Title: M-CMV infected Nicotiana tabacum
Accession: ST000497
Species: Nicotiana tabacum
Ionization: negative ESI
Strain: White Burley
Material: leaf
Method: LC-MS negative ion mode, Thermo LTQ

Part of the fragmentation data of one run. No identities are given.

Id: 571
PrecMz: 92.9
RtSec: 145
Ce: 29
#ProductMz|rel_int (%)
91.8|8
92.7|100

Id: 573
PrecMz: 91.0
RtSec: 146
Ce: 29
#ProductMz|rel_int (%)
90.7|100

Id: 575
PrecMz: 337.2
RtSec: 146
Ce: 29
#ProductMz|rel_int (%)
163.0|8
173.0|8
190.9|100
192.1|6

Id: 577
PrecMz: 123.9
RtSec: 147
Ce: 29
#ProductMz|rel_int (%)
61.7|100
79.6|72
104.9|3
123.8|18

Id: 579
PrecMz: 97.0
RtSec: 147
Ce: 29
#ProductMz|rel_int (%)
52.8|3
96.8|100

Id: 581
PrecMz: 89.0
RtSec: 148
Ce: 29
#ProductMz|rel_int (%)
87.9|10
88.8|100

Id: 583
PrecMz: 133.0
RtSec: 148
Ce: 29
#ProductMz|rel_int (%)
102.9|1
113.9|1
114.8|2
132.8|100

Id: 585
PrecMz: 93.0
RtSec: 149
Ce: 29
#ProductMz|rel_int (%)
91.9|8
92.8|100

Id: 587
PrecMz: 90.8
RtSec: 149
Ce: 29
#ProductMz|rel_int (%)
76.9|1
90.8|100

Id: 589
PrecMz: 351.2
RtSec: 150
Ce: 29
#ProductMz|rel_int (%)
112.9|12
174.7|3
231.1|8
249.0|100
250.1|9
333.1|22
334.0|4

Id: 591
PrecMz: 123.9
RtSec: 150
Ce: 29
#ProductMz|rel_int (%)
61.7|100
79.6|74
123.9|19

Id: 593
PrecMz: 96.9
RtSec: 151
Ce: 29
#ProductMz|rel_int (%)
52.7|3
96.6|100

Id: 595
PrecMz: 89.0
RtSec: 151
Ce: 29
#ProductMz|rel_int (%)
70.9|1
88.8|100

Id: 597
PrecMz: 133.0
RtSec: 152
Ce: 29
#ProductMz|rel_int (%)
114.9|1
132.9|100

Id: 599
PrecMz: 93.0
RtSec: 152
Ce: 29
#ProductMz|rel_int (%)
59.9|1
92.8|100

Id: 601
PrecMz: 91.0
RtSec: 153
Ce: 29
#ProductMz|rel_int (%)
70.9|1
73.0|1
75.9|1
76.9|1
90.7|100

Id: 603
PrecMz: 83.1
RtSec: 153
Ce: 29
#ProductMz|rel_int (%)
82.8|100

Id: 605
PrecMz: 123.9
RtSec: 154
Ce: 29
#ProductMz|rel_int (%)
61.7|100
79.0|13
79.7|63
104.9|3
123.9|26

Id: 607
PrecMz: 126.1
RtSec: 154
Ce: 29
#ProductMz|rel_int (%)
125.0|12
125.9|100

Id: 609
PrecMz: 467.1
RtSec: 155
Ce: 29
#ProductMz|rel_int (%)
240.8|70
241.9|4
257.0|5
409.2|100
410.3|19

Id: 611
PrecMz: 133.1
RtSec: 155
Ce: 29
#ProductMz|rel_int (%)
114.7|2
132.9|100

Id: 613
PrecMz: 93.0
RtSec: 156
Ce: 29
#ProductMz|rel_int (%)
91.9|8
92.8|100

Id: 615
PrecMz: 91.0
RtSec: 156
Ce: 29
#ProductMz|rel_int (%)
77.1|1
90.7|100

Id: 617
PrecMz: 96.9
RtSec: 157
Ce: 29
#ProductMz|rel_int (%)
52.7|3
96.8|100

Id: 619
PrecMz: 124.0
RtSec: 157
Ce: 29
#ProductMz|rel_int (%)
59.8|3
61.8|100
78.7|7
79.7|77
104.8|3
123.8|33

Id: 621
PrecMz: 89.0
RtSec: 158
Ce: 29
#ProductMz|rel_int (%)
71.0|1
88.7|100

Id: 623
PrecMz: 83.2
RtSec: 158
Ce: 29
#ProductMz|rel_int (%)
82.7|100

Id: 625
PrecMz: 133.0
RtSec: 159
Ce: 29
#ProductMz|rel_int (%)
114.7|2
132.9|100

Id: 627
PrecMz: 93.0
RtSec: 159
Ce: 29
#ProductMz|rel_int (%)
62.0|1
74.0|1
92.8|100

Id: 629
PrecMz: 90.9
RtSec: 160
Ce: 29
#ProductMz|rel_int (%)
58.9|1
70.9|1
88.9|1
90.8|100

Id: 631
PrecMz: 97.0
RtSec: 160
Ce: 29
#ProductMz|rel_int (%)
52.7|4
96.7|100

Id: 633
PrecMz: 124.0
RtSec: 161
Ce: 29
#ProductMz|rel_int (%)
61.8|100
78.7|9
79.7|82
91.8|3
104.9|5
123.7|23

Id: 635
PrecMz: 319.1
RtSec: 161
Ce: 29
#ProductMz|rel_int (%)
137.8|100
181.8|34
183.0|7
183.9|75
257.1|5
275.1|9
301.2|8

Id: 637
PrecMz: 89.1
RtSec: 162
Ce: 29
#ProductMz|rel_int (%)
88.0|12
88.8|100

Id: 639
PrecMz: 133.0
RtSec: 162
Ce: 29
#ProductMz|rel_int (%)
114.8|2
133.0|100

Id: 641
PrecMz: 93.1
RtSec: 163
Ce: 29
#ProductMz|rel_int (%)
91.8|6
92.7|100

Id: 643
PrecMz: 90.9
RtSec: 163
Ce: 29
#ProductMz|rel_int (%)
62.0|1
71.9|1
75.9|1
89.1|1
90.6|100

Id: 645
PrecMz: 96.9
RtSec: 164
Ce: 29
#ProductMz|rel_int (%)
52.7|3
96.7|100

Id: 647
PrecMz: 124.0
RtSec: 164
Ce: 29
#ProductMz|rel_int (%)
61.7|100
79.7|84
104.7|6
124.0|25

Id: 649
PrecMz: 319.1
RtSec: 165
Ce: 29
#ProductMz|rel_int (%)
137.9|100
181.9|36
183.1|15
183.8|64
257.1|6
275.1|9
301.0|9

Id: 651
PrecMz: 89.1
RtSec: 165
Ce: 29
#ProductMz|rel_int (%)
70.9|1
88.7|100

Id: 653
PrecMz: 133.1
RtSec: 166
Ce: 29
#ProductMz|rel_int (%)
59.9|1
86.9|1
102.9|1
114.0|1
114.8|1
116.1|1
119.0|1
132.8|100

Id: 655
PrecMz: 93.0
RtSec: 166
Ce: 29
#ProductMz|rel_int (%)
92.0|9
92.9|100

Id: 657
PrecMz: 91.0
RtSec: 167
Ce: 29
#ProductMz|rel_int (%)
90.0|6
90.8|100

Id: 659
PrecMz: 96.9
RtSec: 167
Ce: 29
#ProductMz|rel_int (%)
52.7|3
96.7|100

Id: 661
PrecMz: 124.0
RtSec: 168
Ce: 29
#ProductMz|rel_int (%)
61.8|100
79.5|69
105.0|3
123.9|21

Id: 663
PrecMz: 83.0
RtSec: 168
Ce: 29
#ProductMz|rel_int (%)
82.7|100

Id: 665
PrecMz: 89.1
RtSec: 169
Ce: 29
#ProductMz|rel_int (%)
70.9|1
88.7|100

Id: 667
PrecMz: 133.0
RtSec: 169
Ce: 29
#ProductMz|rel_int (%)
88.0|1
88.9|1
100.9|1
101.9|1
102.9|1
114.1|1
114.8|2
132.8|100

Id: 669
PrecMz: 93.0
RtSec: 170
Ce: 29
#ProductMz|rel_int (%)
92.7|100

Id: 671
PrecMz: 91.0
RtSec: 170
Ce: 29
#ProductMz|rel_int (%)
72.0|1
77.0|1
90.7|100

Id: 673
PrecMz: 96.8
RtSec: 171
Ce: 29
#ProductMz|rel_int (%)
52.7|3
96.7|100

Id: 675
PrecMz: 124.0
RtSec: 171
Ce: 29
#ProductMz|rel_int (%)
61.7|100
79.5|84
90.8|4
104.8|3
123.8|19

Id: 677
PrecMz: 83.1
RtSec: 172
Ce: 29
#ProductMz|rel_int (%)
82.8|100

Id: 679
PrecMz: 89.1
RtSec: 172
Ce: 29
#ProductMz|rel_int (%)
87.8|9
88.8|100

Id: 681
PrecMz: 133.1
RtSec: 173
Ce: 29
#ProductMz|rel_int (%)
114.8|2
133.1|100

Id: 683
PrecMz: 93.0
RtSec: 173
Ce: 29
#ProductMz|rel_int (%)
92.7|100

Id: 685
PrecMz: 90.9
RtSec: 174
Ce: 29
#ProductMz|rel_int (%)
75.0|1
90.7|100

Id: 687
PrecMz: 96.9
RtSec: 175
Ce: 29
#ProductMz|rel_int (%)
52.6|3
96.6|100

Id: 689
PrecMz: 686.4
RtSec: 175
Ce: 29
#ProductMz|rel_int (%)
610.3|6
654.3|100
655.3|26
